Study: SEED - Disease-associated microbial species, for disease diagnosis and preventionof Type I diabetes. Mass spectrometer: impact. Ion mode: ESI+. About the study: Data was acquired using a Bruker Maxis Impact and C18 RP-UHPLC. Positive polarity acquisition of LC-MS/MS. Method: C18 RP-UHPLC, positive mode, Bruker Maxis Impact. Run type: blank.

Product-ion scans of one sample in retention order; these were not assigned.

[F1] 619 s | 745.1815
409.267	1
438.288	1
447.292	1
467.312	1
496.333	1
496.834	1
525.354	1
679.455	1
737.505	1
745.182	100

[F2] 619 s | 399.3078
129.988	11
399.308	100

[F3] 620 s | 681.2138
158.965	6
216.920	6
226.954	8
337.105	50
338.105	8
365.136	100
366.139	21
367.140	4
679.469	8
681.216	30

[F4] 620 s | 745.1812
409.267	1
438.289	1
447.293	1
467.312	1
496.331	1
496.830	1
525.355	1
554.370	1
737.499	1
745.181	100

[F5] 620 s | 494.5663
90.977	7
158.964	11
226.951	7
242.283	3
270.314	2
492.553	3
494.565	100

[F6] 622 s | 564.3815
90.977	28
158.964	61
226.951	100
227.949	3
362.925	4
561.392	3
561.521	7
562.397	3
562.508	3
564.381	14

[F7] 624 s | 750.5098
226.952	18
725.494	20
734.292	13
745.850	13
746.177	15
746.519	53
746.855	100
747.185	37
747.518	14
750.510	91

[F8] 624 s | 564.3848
90.977	19
158.964	49
159.969	2
226.951	100
227.954	3
337.102	2
561.392	4
561.524	5
562.530	5
564.383	11

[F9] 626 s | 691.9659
90.976	23
158.965	36
216.921	83
226.950	100
352.898	18
362.924	13
688.463	19
690.256	16
690.455	14
691.965	98

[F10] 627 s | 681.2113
216.922	9
226.949	7
337.104	41
338.110	9
365.135	100
366.139	18
678.451	8
678.652	5
679.455	8
681.211	31

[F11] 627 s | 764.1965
744.847	88
745.183	100
745.515	64
745.850	28
746.186	10
761.514	10
761.766	18
762.014	16
762.266	11
764.195	24

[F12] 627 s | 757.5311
226.951	40
409.265	19
438.290	31
737.505	24
739.500	35
739.749	20
754.180	73
754.513	100
754.850	55
755.181	34

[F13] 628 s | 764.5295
744.848	91
745.181	100
745.516	62
745.853	25
746.187	10
761.515	8
761.765	18
762.017	13
762.265	8
764.529	32

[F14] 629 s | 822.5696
216.923	6
226.951	11
745.173	6
802.892	14
803.222	14
820.299	15
820.555	15
820.807	10
821.054	6
822.571	100

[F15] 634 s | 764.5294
744.847	82
745.181	94
745.516	57
745.852	26
746.188	10
761.514	12
761.763	23
762.015	15
762.266	12
764.530	100

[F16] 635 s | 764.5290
744.846	54
745.181	65
745.517	36
745.849	15
746.184	7
761.512	11
761.767	13
762.018	16
762.268	8
764.528	100

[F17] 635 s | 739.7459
265.963	45
380.245	62
409.267	79
438.286	68
438.791	45
467.306	74
496.331	50
525.354	48
525.856	40
739.746	100

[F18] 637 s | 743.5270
226.952	32
265.962	31
409.268	24
467.311	27
728.994	32
739.750	64
739.834	31
740.004	100
740.253	88
740.506	39

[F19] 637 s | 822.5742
226.948	6
764.526	6
765.198	3
803.220	3
803.545	4
820.044	5
820.298	5
820.551	9
820.803	5
822.572	100

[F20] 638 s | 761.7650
158.962	15
216.922	22
226.951	48
265.958	14
409.267	16
496.330	19
744.842	65
745.185	51
745.519	14
761.765	100

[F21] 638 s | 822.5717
226.950	7
764.193	4
764.524	6
764.862	4
802.896	4
803.224	4
820.054	5
820.291	3
820.551	10
822.572	100

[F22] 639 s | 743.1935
226.950	22
265.963	19
467.311	16
729.000	15
739.502	43
739.750	80
740.003	100
740.251	44
740.511	36
740.758	16

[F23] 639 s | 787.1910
226.952	11
744.847	25
745.184	23
745.516	18
764.192	77
764.529	100
764.864	68
765.195	30
765.535	18
783.775	15

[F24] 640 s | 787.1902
226.951	14
744.846	13
745.182	19
745.513	13
764.194	91
764.531	100
764.862	62
765.198	38
765.531	16
784.030	10

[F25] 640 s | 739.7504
226.950	41
409.268	30
438.288	35
447.290	26
467.306	30
467.808	25
496.333	24
525.355	35
737.509	22
739.749	100

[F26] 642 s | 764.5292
744.848	9
745.182	9
745.517	5
745.845	3
750.753	3
761.511	3
761.763	6
762.015	5
762.267	2
764.528	100

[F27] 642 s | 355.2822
80.946	6
90.977	14
355.281	100

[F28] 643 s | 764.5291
744.847	5
745.183	7
745.515	4
745.849	2
761.516	3
761.763	4
762.013	3
762.266	2
762.516	1
764.529	100

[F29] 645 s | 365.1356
90.977	100
105.030	4
158.963	52
226.953	16
243.098	4
365.136	99

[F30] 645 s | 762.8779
216.921	24
226.952	74
438.286	22
447.297	19
467.310	27
525.350	23
744.843	61
745.183	100
745.512	44
750.759	26

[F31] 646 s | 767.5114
226.951	2
744.845	2
745.180	3
745.517	2
764.194	77
764.529	100
764.863	76
765.198	37
765.531	16
765.867	5

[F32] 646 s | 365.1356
90.977	93
158.964	62
161.018	4
226.951	23
243.098	7
363.209	4
365.137	100

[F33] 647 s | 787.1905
226.951	7
750.755	3
764.193	97
764.529	100
764.863	75
765.197	38
765.531	20
765.867	6
766.196	4
783.774	4

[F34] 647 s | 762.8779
216.922	48
226.952	98
409.268	45
438.285	54
467.309	56
496.328	44
744.847	100
745.181	96
745.511	60
750.754	56

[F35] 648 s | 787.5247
226.951	6
745.183	2
751.021	2
764.195	77
764.529	100
764.865	54
765.199	33
765.529	12
765.869	5
787.531	6

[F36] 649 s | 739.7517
129.987	7
158.961	13
226.949	32
265.962	19
409.266	11
438.291	11
467.302	7
736.889	9
737.498	14
739.752	100

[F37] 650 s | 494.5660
71.087	1
90.977	6
158.964	11
226.951	5
242.284	2
270.317	1
492.550	3
494.567	100

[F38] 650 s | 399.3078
129.987	11
197.974	2
399.308	100

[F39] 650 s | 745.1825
129.987	4
158.964	3
226.951	8
265.963	7
728.495	6
728.743	8
728.998	7
729.251	4
729.489	3
745.182	100

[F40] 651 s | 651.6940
158.964	3
226.952	10
243.943	3
337.037	3
337.104	100
338.107	25
339.109	3
648.604	2
649.445	2
651.695	43

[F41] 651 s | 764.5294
226.951	1
467.311	1
496.329	1
744.851	1
745.186	1
761.512	1
761.761	1
762.018	1
762.268	1
764.529	100

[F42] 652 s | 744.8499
197.975	4
226.951	17
265.962	14
270.978	4
728.497	11
728.743	17
728.995	25
729.246	15
729.497	9
744.847	100

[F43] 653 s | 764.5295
226.951	1
409.267	1
467.312	1
467.812	1
496.332	1
761.508	1
761.764	1
762.015	1
762.264	1
764.529	100

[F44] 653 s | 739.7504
158.964	8
226.951	35
265.962	19
467.312	8
736.508	7
736.892	8
737.100	8
737.502	12
737.703	7
739.750	100

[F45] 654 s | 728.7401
158.964	6
216.921	7
226.952	15
725.005	9
725.249	6
725.500	17
725.740	5
725.824	12
726.515	5
728.745	100

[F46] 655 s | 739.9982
158.962	9
226.951	35
265.959	29
401.935	7
583.399	8
728.502	10
736.884	9
737.079	10
737.494	12
740.002	100

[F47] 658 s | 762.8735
226.951	100
409.269	55
438.288	64
467.313	69
467.808	38
496.327	63
525.349	46
525.854	31
554.368	38
737.500	35

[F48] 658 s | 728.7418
216.922	8
226.952	24
265.962	16
699.271	7
724.993	8
725.248	8
725.498	16
725.825	10
726.486	8
728.743	100

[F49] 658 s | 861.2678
226.952	10
265.956	2
764.204	3
764.528	4
764.865	2
822.252	2
845.570	3
846.076	4
857.333	4
861.266	100

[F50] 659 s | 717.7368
158.963	19
226.951	72
243.942	24
330.888	13
398.866	8
681.457	7
714.227	9
714.480	17
715.532	7
717.737	100

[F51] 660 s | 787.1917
226.951	4
764.194	84
764.530	100
764.864	70
765.199	37
765.533	19
765.871	6
783.540	4
783.877	5
784.214	4

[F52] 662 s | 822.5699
226.949	4
764.191	12
764.531	15
764.860	9
765.198	6
820.054	4
820.302	7
820.554	6
820.810	4
822.570	100

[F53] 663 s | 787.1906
226.952	4
764.194	88
764.530	100
764.864	67
765.197	37
765.533	16
765.866	6
783.540	8
783.875	12
784.212	7

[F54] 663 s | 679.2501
135.001	3
158.964	7
226.949	10
270.974	5
337.105	62
338.106	8
365.135	100
366.141	22
677.463	4
677.709	3

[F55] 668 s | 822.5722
226.951	4
764.194	11
764.527	13
764.863	10
765.196	6
820.050	4
820.299	6
820.550	6
820.807	4
822.573	100

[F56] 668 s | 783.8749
226.951	5
764.087	2
764.194	85
764.530	100
764.864	60
765.199	23
765.259	5
765.526	12
765.868	4
783.876	21

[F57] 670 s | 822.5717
226.951	6
764.195	9
764.530	15
764.858	10
765.201	6
820.054	4
820.299	8
820.554	5
820.807	5
822.572	100

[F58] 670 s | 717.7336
158.964	10
226.952	43
242.927	6
243.943	4
362.925	4
420.857	5
714.240	6
714.504	4
714.720	4
717.740	100

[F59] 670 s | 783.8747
226.951	5
764.194	80
764.529	100
764.864	56
765.024	2
765.199	25
765.528	13
765.769	3
765.865	4
783.876	39

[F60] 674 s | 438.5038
129.988	7
186.228	3
438.502	100

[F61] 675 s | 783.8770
226.952	8
764.194	77
764.528	94
764.864	56
765.010	4
765.197	23
765.271	7
765.533	13
765.771	6
783.876	100

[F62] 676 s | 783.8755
226.950	5
764.193	52
764.529	63
764.863	42
765.017	3
765.198	18
765.274	4
765.529	10
765.768	2
783.876	100

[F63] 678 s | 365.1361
90.977	89
158.964	69
161.019	5
226.951	27
243.099	10
365.136	100

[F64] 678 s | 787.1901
764.193	26
764.529	32
764.862	23
765.198	12
765.534	5
783.540	59
783.876	100
784.209	71
784.545	41
784.880	17

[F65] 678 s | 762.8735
216.922	44
226.950	100
352.898	24
496.332	26
737.499	26
743.506	29
745.899	30
759.185	28
759.519	27
759.848	26

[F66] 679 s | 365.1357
90.977	81
158.964	54
161.018	5
226.952	21
243.100	3
363.225	3
365.136	100

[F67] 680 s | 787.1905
764.193	18
764.529	20
764.864	14
765.196	8
783.541	57
783.876	100
784.210	71
784.545	40
784.880	14
785.211	4

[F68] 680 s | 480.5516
158.966	4
480.550	100

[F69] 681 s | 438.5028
129.986	4
438.505	100

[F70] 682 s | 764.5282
158.964	1
216.921	1
226.951	3
438.289	1
467.313	1
728.995	1
737.489	1
754.503	1
761.518	1
764.529	100

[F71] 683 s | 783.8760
226.951	2
764.194	11
764.529	13
764.863	7
765.028	1
765.198	4
765.269	2
765.524	4
766.026	1
783.876	100

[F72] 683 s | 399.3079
90.977	3
129.987	13
197.974	3
379.314	3
399.308	100

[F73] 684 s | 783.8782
226.952	2
467.313	1
764.193	8
764.528	7
764.865	5
765.014	1
765.197	3
765.264	2
765.523	3
783.877	100

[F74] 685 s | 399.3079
129.988	15
197.976	3
397.333	3
399.307	100

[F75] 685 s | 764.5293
158.965	1
216.920	1
226.951	6
380.245	1
728.498	1
737.495	1
761.255	1
761.524	1
761.760	1
764.528	100

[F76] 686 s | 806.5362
226.950	19
265.961	7
783.542	100
783.877	97
784.211	69
784.544	36
784.880	20
785.214	9
787.281	9
787.530	7

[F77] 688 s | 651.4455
158.962	4
226.952	13
243.944	4
337.104	100
338.108	18
647.945	3
648.195	5
648.441	5
648.692	3
651.446	23

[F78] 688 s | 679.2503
158.964	7
226.951	8
270.976	3
337.106	57
338.106	10
365.137	100
366.141	28
367.144	3
663.437	3
677.414	3

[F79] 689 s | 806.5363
226.951	15
265.963	9
783.543	87
783.875	100
784.212	78
784.544	46
784.882	20
785.213	7
787.280	7
787.533	6

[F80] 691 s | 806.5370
226.951	13
783.542	88
783.876	100
784.211	70
784.544	37
784.877	17
785.216	9
787.030	5
787.278	7
787.532	6

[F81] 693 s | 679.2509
158.963	7
226.948	8
270.978	3
337.105	45
338.108	9
365.135	100
366.139	22
367.145	4
663.450	2
677.448	3

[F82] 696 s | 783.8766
226.950	1
438.284	1
467.310	1
525.354	1
764.535	1
765.022	1
765.267	1
765.521	1
765.769	1
783.877	100

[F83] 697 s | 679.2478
158.963	6
226.953	6
270.977	6
337.104	47
338.103	9
365.135	100
366.137	23
666.208	5
677.406	3
677.460	4

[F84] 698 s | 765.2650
158.964	19
226.952	90
362.930	19
430.913	7
732.259	11
737.074	7
753.280	6
754.022	9
763.496	10
765.268	100

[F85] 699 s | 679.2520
158.964	5
226.953	9
270.975	3
337.104	69
338.109	9
365.136	100
366.138	30
367.142	5
676.588	3
677.456	5

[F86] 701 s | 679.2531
158.957	2
200.948	3
226.951	11
270.977	4
337.105	54
338.107	14
339.115	2
365.137	100
366.139	37
677.458	7

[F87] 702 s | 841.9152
158.965	12
226.952	99
362.925	38
430.914	30
783.542	24
783.875	30
784.210	21
784.540	9
824.064	10
841.917	100

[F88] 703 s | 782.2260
226.950	100
409.269	45
467.308	44
765.265	85
765.518	93
765.766	62
778.532	54
779.776	50
780.022	51
780.284	50

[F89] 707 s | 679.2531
135.003	3
158.965	7
226.950	13
337.104	52
338.108	13
365.136	100
366.139	30
666.458	4
676.598	3
677.448	4

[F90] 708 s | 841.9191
158.965	8
226.950	67
294.937	6
362.927	24
430.912	23
783.539	16
783.875	14
784.211	16
784.540	8
841.919	100

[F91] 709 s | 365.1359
90.976	89
105.034	3
129.986	2
158.964	57
161.019	3
226.951	22
243.100	4
363.215	4
365.136	100

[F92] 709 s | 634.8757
90.977	12
158.964	33
226.951	100
227.954	6
283.262	50
284.265	9
307.261	5
309.279	46
310.281	9
362.926	5

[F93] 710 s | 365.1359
90.976	89
158.964	64
159.966	3
161.019	4
226.951	22
243.098	4
365.136	100

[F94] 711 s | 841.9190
158.964	9
226.951	76
294.939	9
362.926	28
430.915	24
783.538	15
783.877	15
784.210	12
784.544	8
841.920	100

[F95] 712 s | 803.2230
158.963	3
226.951	14
783.541	78
783.876	100
784.212	58
784.545	29
784.881	12
785.210	4
801.541	7
803.224	34

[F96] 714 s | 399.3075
90.977	3
129.987	21
158.965	3
265.959	3
397.293	2
399.307	100

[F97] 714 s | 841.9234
158.964	11
226.951	69
294.940	9
362.924	26
430.914	20
783.540	10
783.881	14
784.207	7
823.799	5
841.921	100

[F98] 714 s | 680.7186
158.964	4
226.950	5
337.106	51
338.108	7
365.081	4
365.136	100
366.140	19
666.459	4
677.954	4
680.719	33

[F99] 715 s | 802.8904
158.963	4
226.951	17
362.930	4
783.544	96
783.877	100
784.211	70
784.547	30
784.880	13
785.216	5
802.887	57

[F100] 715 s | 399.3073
129.987	14
158.964	4
379.309	4
399.308	100

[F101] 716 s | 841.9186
158.964	8
226.951	59
294.939	5
362.925	27
430.913	18
783.538	7
783.873	8
784.208	8
824.059	5
841.919	100

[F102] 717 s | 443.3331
90.976	5
129.986	5
158.962	5
179.070	4
337.109	4
343.167	4
389.169	7
441.316	6
443.336	100

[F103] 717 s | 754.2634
90.977	8
158.963	13
226.951	29
362.927	8
721.490	10
739.268	8
743.257	8
751.517	14
752.509	10
754.262	100

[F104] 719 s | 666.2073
158.965	20
226.951	47
309.278	46
310.285	20
311.293	9
662.613	11
663.462	26
663.630	14
664.472	14
666.208	100

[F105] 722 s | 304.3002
80.050	21
304.300	100

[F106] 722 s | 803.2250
226.952	12
362.926	3
783.544	25
783.879	33
784.213	18
784.548	12
784.879	4
791.039	3
801.539	6
803.226	100

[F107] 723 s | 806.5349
226.951	9
783.543	19
783.877	26
784.211	15
784.548	10
802.890	55
803.225	100
803.559	72
803.893	43
804.229	15

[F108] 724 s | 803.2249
158.965	2
226.951	10
362.929	2
783.542	19
783.874	27
784.210	18
784.545	7
784.882	2
801.544	7
803.225	100

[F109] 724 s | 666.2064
158.964	16
226.950	35
309.278	37
310.286	15
663.467	21
663.614	13
663.841	9
664.466	15
664.619	9
666.208	100

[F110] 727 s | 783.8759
158.963	3
226.951	11
243.943	2
466.859	3
765.268	3
765.517	3
780.029	3
780.281	3
780.526	2
783.878	100

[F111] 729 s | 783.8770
90.978	11
158.963	21
226.951	100
242.924	11
243.942	23
362.926	15
430.913	12
447.901	15
765.524	10
783.880	95

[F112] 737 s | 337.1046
84.960	21
158.927	24
176.937	16
186.921	14
194.952	10
214.919	22
232.929	22
250.938	46
335.183	10
337.105	100

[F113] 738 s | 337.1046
84.959	14
158.927	13
176.938	16
186.920	7
194.948	8
204.933	9
214.918	12
232.926	11
250.939	24
337.104	100
